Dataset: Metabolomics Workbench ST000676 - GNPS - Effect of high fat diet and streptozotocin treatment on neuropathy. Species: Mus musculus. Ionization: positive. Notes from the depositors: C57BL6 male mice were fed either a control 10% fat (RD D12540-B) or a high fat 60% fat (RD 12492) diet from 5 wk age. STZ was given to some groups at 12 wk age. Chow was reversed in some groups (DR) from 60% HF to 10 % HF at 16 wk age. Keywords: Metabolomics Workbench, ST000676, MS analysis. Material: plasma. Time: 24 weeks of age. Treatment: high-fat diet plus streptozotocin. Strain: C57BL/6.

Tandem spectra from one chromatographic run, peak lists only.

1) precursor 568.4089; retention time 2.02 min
<m_z>104.107 184.073 492.346 510.358 568.410</m_z>
<relInt>2.4 11.1 7.5 100.0 14.8</relInt>

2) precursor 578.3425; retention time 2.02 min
<m_z>88.113 184.073 229.002 279.156 283.173 393.099 435.170 449.151 491.232 496.754 502.342 518.256 518.342 519.307 520.339 522.359 533.279 533.292 548.308 561.250 578.342</m_z>
<relInt>17.3 4.7 1.4 2.0 0.7 1.1 4.7 3.1 1.2 1.6 1.4 0.9 0.8 5.6 26.3 1.4 0.6 1.0 3.8 1.5 100.0</relInt>

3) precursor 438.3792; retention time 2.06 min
<m_z>89.060 133.085 151.096 177.112 195.122 239.149 266.284 421.354 438.381</m_z>
<relInt>13.9 24.2 2.8 6.5 2.9 100.0 3.1 51.4 85.0</relInt>

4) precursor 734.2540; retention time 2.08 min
<m_z>616.179 630.307 674.231 734.252</m_z>
<relInt>100.0 2.1 23.0 12.1</relInt>

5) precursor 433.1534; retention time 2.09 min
<m_z>57.074 119.086 120.089 147.019 147.116 159.080 193.036 213.162 215.142 223.050 241.061 243.177 244.998 271.208 279.117 318.195 321.030 335.176 377.091 416.215 433.155</m_z>
<relInt>0.9 1.6 1.2 2.8 2.9 1.0 0.8 0.7 3.3 5.5 0.7 0.7 4.2 3.7 4.3 1.1 14.2 7.2 33.0 5.4 100.0</relInt>

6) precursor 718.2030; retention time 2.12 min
<m_z>184.072 616.180 617.183 658.226 718.203</m_z>
<relInt>3.8 100.0 3.1 2.4 22.6</relInt>

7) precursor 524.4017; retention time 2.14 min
<m_z>86.097 124.999 184.072 198.088 506.361 522.705</m_z>
<relInt>2.8 4.4 100.0 5.4 13.9 2.2</relInt>

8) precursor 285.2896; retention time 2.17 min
<m_z>57.073 71.087 74.098 100.034 100.072 100.082 123.084 130.159 138.965 141.111 142.088 142.098 155.031 156.135 173.155 181.011 184.083 184.094 201.119 229.095 229.108 243.179 267.211 268.180 285.289</m_z>
<relInt>2.9 1.6 1.1 1.4 0.5 0.7 0.6 17.4 0.8 0.8 1.7 0.6 1.8 0.7 1.4 1.8 0.7 1.8 1.3 1.3 0.8 0.8 1.2 1.2 100.0</relInt>

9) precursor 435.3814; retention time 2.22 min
<m_z>57.074 59.062 80.952 83.047 117.010 119.080 120.089 147.017 157.080 159.017 165.029 183.044 184.078 198.997 219.175 228.995 229.012 301.214 323.043 347.314 353.150 377.119 377.199 379.080 379.100 399.319 400.313 417.165 417.331 418.212 418.242 435.382</m_z>
<relInt>1.4 21.0 3.2 1.9 3.5 1.2 0.7 4.2 2.0 0.6 3.5 5.8 1.2 1.3 1.3 5.9 2.0 1.6 1.2 0.8 1.3 1.8 4.6 1.3 6.4 0.7 0.9 0.9 1.4 0.9 1.4 100.0</relInt>

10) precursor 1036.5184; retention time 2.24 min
<m_z>119.086 397.206 411.176 531.275 546.355 547.268 547.355 548.299 1036.520</m_z>
<relInt>3.4 5.6 2.7 100.0 5.1 4.0 3.5 49.4 64.4</relInt>

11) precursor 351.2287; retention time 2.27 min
<m_z>89.060 90.063 133.087 134.090 151.095 152.100 308.155 310.172 333.296 333.317 334.304 351.228</m_z>
<relInt>25.2 5.6 7.7 3.8 100.0 46.0 6.3 21.3 2.3 2.8 71.3 70.8</relInt>

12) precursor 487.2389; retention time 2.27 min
<m_z>111.093 135.118 146.984 149.036 151.052 179.000 197.008 217.100 219.051 235.109 281.069 341.307 427.217 430.116 431.171 444.251 469.221 485.712 487.239</m_z>
<relInt>0.5 0.9 1.7 1.4 2.8 0.6 0.5 10.0 0.6 18.4 15.8 3.8 0.8 0.8 1.4 0.8 0.8 1.0 100.0</relInt>

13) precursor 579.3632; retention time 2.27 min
<m_z>301.141 301.210 523.358 579.366</m_z>
<relInt>100.0 38.8 4.5 17.6</relInt>

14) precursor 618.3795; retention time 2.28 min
<m_z>88.076 88.112 455.315 500.155 531.281 545.157 557.168 558.164 558.450 559.129 559.170 576.465 577.449 616.187 618.382</m_z>
<relInt>0.7 14.3 0.9 1.1 1.9 0.9 0.7 2.1 3.8 0.8 10.0 0.7 0.7 0.7 100.0</relInt>

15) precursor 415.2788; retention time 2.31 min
<m_z>119.085 281.137 295.194 296.188 296.197 313.208 355.218 415.281</m_z>
<relInt>16.6 2.0 100.0 2.5 2.6 4.9 34.3 28.5</relInt>

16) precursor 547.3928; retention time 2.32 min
<m_z>104.107 105.111 146.982 341.306 342.310 487.282 488.285 545.617</m_z>
<relInt>10.7 3.0 6.6 2.8 10.5 21.5 100.0 2.7</relInt>

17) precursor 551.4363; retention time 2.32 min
<m_z>60.084 86.100 104.108 119.085 120.087 125.002 133.065 184.072 185.076 236.150 237.160 238.160 280.123 295.194 297.160 309.130 313.209 344.317 414.187 439.134 447.299 448.289 462.194 492.303 506.355 506.377 507.363 521.270 522.256 533.355 533.409 534.290 549.641</m_z>
<relInt>2.3 3.7 5.7 13.8 5.9 4.3 3.4 100.0 25.0 4.1 6.8 2.1 3.0 56.8 2.1 5.7 9.1 2.2 3.0 3.1 2.5 6.6 2.6 4.6 8.2 2.0 24.6 4.1 5.4 2.1 5.8 48.0 2.1</relInt>

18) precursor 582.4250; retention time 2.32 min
<m_z>104.107 184.073 506.363 524.373 582.428</m_z>
<relInt>2.6 11.8 8.6 100.0 13.9</relInt>

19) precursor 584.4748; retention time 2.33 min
<m_z>89.061 133.086 177.112 184.072 185.077 221.139 265.166 283.177 327.203 371.230 508.367 525.378 526.380 554.345 554.841 567.451 584.476</m_z>
<relInt>3.4 7.6 5.1 2.1 0.9 1.5 0.9 1.2 1.8 34.8 1.5 5.3 36.3 2.5 0.8 5.1 100.0</relInt>

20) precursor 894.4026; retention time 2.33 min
<m_z>524.368 546.349 547.342 547.369 562.334 594.169 616.178 636.135 638.159 638.233 656.178 894.404</m_z>
<relInt>1.2 4.3 1.2 1.8 1.4 5.7 24.6 1.7 52.2 1.2 5.5 100.0</relInt>

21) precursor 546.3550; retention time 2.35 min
<m_z>86.098 104.108 146.982 341.307 443.256 487.281 544.615 546.355</m_z>
<relInt>2.4 14.3 7.8 13.4 3.4 91.4 3.8 100.0</relInt>

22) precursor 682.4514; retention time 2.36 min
<m_z>104.107 262.078 506.303 524.383 543.347 554.338 554.847 562.319 622.337 682.455</m_z>
<relInt>3.7 2.7 2.3 2.0 5.9 38.7 3.2 8.0 100.0 10.1</relInt>

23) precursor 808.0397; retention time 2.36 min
<m_z>487.281 546.355 547.358 808.039</m_z>
<relInt>16.8 100.0 7.3 27.9</relInt>

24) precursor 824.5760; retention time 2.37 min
<m_z>104.108 465.235 487.269 487.285 524.372 546.357 547.342 568.330 568.354 824.578</m_z>
<relInt>1.5 11.6 2.3 5.6 2.3 63.0 1.5 2.7 4.2 100.0</relInt>

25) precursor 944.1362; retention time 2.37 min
<m_z>104.106 487.270 487.279 487.304 546.350 547.327 547.363 562.340 781.234 786.499 816.019 816.518 816.568 840.542 941.133 944.140</m_z>
<relInt>6.0 1.2 2.4 1.9 37.1 0.9 2.6 1.0 0.7 3.9 18.3 6.9 0.8 4.1 0.8 100.0</relInt>

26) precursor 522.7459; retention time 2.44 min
<m_z>86.097 104.106 124.999 166.061 184.074 185.083 341.297 403.209 445.262 459.216 460.220 477.221 491.792 492.308 500.810 504.342 504.383 505.321 506.369 520.704</m_z>
<relInt>2.6 15.3 5.0 3.3 100.0 3.6 4.3 3.1 3.9 19.0 4.8 4.4 3.5 3.2 8.7 32.2 4.0 7.3 16.1 5.9</relInt>

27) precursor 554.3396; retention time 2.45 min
<m_z>104.107 146.982 147.018 162.941 175.016 184.073 203.008 241.066 262.082 321.029 341.313 377.092 384.192 421.207 433.159 447.210 459.219 478.330 481.145 487.279 488.279 496.343 502.783 503.262 524.375 524.812 536.366 537.193 537.321 537.426 537.476 546.355 546.406 552.484 554.336</m_z>
<relInt>15.1 1.7 1.5 1.5 1.5 3.8 4.9 1.6 4.8 8.7 1.2 20.3 1.8 1.4 8.3 1.2 1.7 2.0 2.9 16.2 1.3 18.7 2.6 8.4 1.7 3.5 2.6 35.1 1.9 4.6 1.9 46.5 1.6 1.6 100.0</relInt>

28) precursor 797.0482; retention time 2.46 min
<m_z>104.107 184.074 487.279 506.362 524.372 525.379 546.355 547.358 797.042</m_z>
<relInt>2.2 3.7 12.8 4.3 72.3 4.3 100.0 6.2 17.8</relInt>

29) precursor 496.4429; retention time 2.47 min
<m_z>89.060 133.085 177.112 184.073 195.122 239.149 283.176 478.331 479.396</m_z>
<relInt>12.8 22.2 12.4 5.0 3.0 3.4 100.0 2.0 32.0</relInt>

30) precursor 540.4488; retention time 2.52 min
<m_z>89.060 133.085 177.112 221.138 239.149 283.176 327.203 523.425 540.450</m_z>
<relInt>4.1 8.6 4.2 1.3 1.0 1.3 35.9 10.3 100.0</relInt>

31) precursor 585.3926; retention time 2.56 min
<m_z>163.109 203.144 219.174 220.177 221.180 371.236 527.285 568.369 568.449 585.391</m_z>
<relInt>1.1 1.7 41.9 45.3 17.8 1.7 1.1 2.0 1.4 100.0</relInt>

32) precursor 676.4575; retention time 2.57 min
<m_z>184.072 557.163 616.178 676.456</m_z>
<relInt>4.8 2.4 100.0 27.5</relInt>

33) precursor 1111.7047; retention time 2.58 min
<m_z>474.274 487.274 546.352 637.307 638.323 654.335 972.474 1111.707</m_z>
<relInt>2.2 2.6 100.0 14.6 2.3 3.3 3.1 38.8</relInt>

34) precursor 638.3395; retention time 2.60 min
<m_z>337.024 338.027 393.086 394.088 469.117 470.121 525.182 526.184 581.244 582.248 621.313</m_z>
<relInt>6.5 3.4 6.6 5.9 2.3 4.3 9.7 27.6 17.9 100.0 7.1</relInt>

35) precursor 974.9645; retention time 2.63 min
<m_z>581.245 637.306 638.305 639.313 640.315 654.331 655.338 659.287 660.293 966.449 974.962</m_z>
<relInt>10.4 100.0 22.0 4.5 2.0 25.2 3.5 71.2 9.2 4.7 85.3</relInt>

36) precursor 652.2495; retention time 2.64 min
<m_z>184.073 523.164 570.244 579.225 579.254 635.287 635.381 644.319 650.331 650.363</m_z>
<relInt>52.0 5.9 2.1 11.2 4.1 100.0 2.2 5.5 3.7 2.9</relInt>

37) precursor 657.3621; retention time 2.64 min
<m_z>527.187 528.189 581.244 582.245 583.248 584.253 616.179 637.304 638.309 639.311 640.315 654.339 655.338</m_z>
<relInt>2.7 4.3 6.3 5.2 9.6 27.8 12.6 20.0 18.8 5.0 100.0 2.9 2.7</relInt>

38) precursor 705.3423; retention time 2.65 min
<m_z>69.046 184.072 185.076 219.171 225.146 427.229 645.312 645.344 659.251 659.298 660.310 664.269 664.287 664.312 670.480 705.344</m_z>
<relInt>11.2 3.1 1.0 0.6 0.6 0.8 1.4 0.7 2.7 3.2 1.0 1.2 1.8 0.7 0.7 100.0</relInt>

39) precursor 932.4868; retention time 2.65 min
<m_z>279.160 581.243 637.306 654.333 932.482</m_z>
<relInt>2.3 8.6 100.0 56.3 16.0</relInt>

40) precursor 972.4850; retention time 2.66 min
<m_z>581.243 637.306 638.311 654.334 655.337 972.481</m_z>
<relInt>13.5 100.0 18.6 46.9 6.1 34.0</relInt>
